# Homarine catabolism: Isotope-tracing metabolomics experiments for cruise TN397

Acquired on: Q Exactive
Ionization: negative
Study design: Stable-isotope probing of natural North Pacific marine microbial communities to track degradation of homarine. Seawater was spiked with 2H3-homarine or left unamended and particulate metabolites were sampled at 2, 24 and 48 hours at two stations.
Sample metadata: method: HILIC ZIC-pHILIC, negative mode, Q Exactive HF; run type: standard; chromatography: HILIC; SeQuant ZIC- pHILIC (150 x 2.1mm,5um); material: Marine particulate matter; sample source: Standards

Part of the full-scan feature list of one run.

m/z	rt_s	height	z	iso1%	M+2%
193.0728	1427	1.8e5	-	-	-
117.0200	1427	1.1e5	-	-	-
112.0506	1427	9.3e4	-	-	-
88.0393	1427	8.9e4	-	-	-
181.0727	1427	8.6e4	-	-	-
96.0318	1427	8.3e4	-	-	-
146.0546	1427	7.2e4	-	-	-
178.0730	1427	5.3e4	-	-	-
174.0304	1427	4.9e4	-	-	-
207.9531	1427	4.8e4	-	-	-
114.0300	1427	4.3e4	-	-	-
161.0351	1427	4.3e4	-	-	-
206.0570	1427	4.2e4	-	-	-
115.0391	1428	1.8e5	-	-	-
61.0270	1428	8.2e4	-	-	-
100.9982	1428	6.2e4	-	-	-
164.0571	1428	5.3e4	-	-	-
80.0005	1428	5.2e4	-	-	-
103.0291	1428	5.0e4	-	-	-
139.0618	1428	4.5e4	-	-	-
97.0284	1428	4.3e4	-	-	-
98.0430	1430	5.4e4	-	-	-
215.0573	1430	5.1e4	-	-	-
185.0464	1431	5.8e4	-	-	-
103.0139	1431	4.7e4	-	-	-
156.0561	1431	4.6e4	-	-	-
99.9880	1433	6.0e4	-	-	-
145.0400	1433	5.1e4	-	-	-
144.0295	1433	3.9e4	-	-	-
61.0366	1433	8.0e4	-	-	-
147.0557	1433	5.7e4	-	-	-
124.0031	1433	3.8e4	-	-	-
174.9406	1434	5.2e4	-	-	-
123.0554	1435	4.3e5	-	-	-
146.0352	1435	2.9e5	-	-	-
126.0300	1435	2.5e5	-	-	-
173.0463	1435	2.3e5	-	-	-
137.0460	1435	1.9e5	-	-	-
149.0349	1435	1.9e5	-	-	-
205.0730	1435	1.7e5	-	-	-
151.0618	1435	1.5e5	-	-	-
177.0412	1435	1.4e5	-	-	-
180.0410	1435	1.4e5	-	-	-
132.0195	1435	1.3e5	-	-	-
167.0456	1435	1.2e5	-	-	-
94.0400	1435	1.1e5	-	-	-
190.0619	1435	1.0e5	-	-	-
123.0303	1435	9.6e4	-	-	-
99.0077	1435	9.4e4	-	-	-
172.0511	1435	8.0e4	-	-	-
117.0201	1435	7.7e4	-	-	-
142.0250	1435	6.4e4	-	-	-
244.0844	1435	6.3e4	-	-	-
140.0345	1435	6.3e4	-	-	-
195.0521	1435	5.8e4	-	-	-
146.0546	1435	5.4e4	-	-	-
84.0207	1435	5.2e4	-	-	-
223.0837	1435	5.0e4	-	-	-
144.0195	1435	5.0e4	-	-	-
117.0297	1435	4.0e4	-	-	-
90.0087	1436	4.8e5	-	-	-
120.0194	1436	2.9e5	-	-	-
191.0571	1436	1.8e5	-	-	-
147.0305	1436	1.3e5	-	-	-
158.0353	1436	1.1e5	-	-	-
221.0680	1436	9.2e4	-	-	-
92.0131	1436	8.8e4	-	-	-
206.0682	1436	6.7e4	-	-	-
106.0161	1436	6.6e4	-	-	-
192.0775	1436	6.2e4	-	-	-
192.0411	1436	6.2e4	-	-	-
188.0463	1436	5.4e4	-	-	-
229.0730	1436	4.1e4	-	-	-
61.9982	1437	1.1e5	-	-	-
213.0734	1437	6.0e4	-	-	-
248.9662	1437	5.2e4	-	-	-
228.0700	1437	4.4e4	-	-	-
110.0369	1437	4.2e4	-	-	-
102.9877	1439	1.2e5	-	-	-
61.0085	1439	1.1e5	-	-	-
91.0390	1439	8.1e4	-	-	-
169.0613	1439	5.8e4	-	-	-
143.0706	1439	4.4e4	-	-	-
96.9591	1440	8.1e4	-	-	-
125.0459	1440	4.6e4	-	-	-
115.0059	1441	5.0e4	-	-	-
161.0827	1441	4.9e4	-	-	-
99.0441	1441	4.4e4	-	-	-
109.0146	1442	5.1e4	-	-	-
103.0027	1443	4.9e4	-	-	-
198.0518	1443	4.8e4	-	-	-
204.0887	1443	3.8e4	-	-	-
111.0554	1444	5.0e5	-	-	-
61.0358	1444	1.3e5	-	-	-
123.0303	1444	1.1e5	-	-	-
80.0243	1444	6.9e4	-	-	-
84.0444	1444	4.8e4	-	-	-
71.0239	1444	4.3e4	-	-	-
131.9906	1445	7.6e4	-	-	-
166.0252	1445	5.9e4	-	-	-
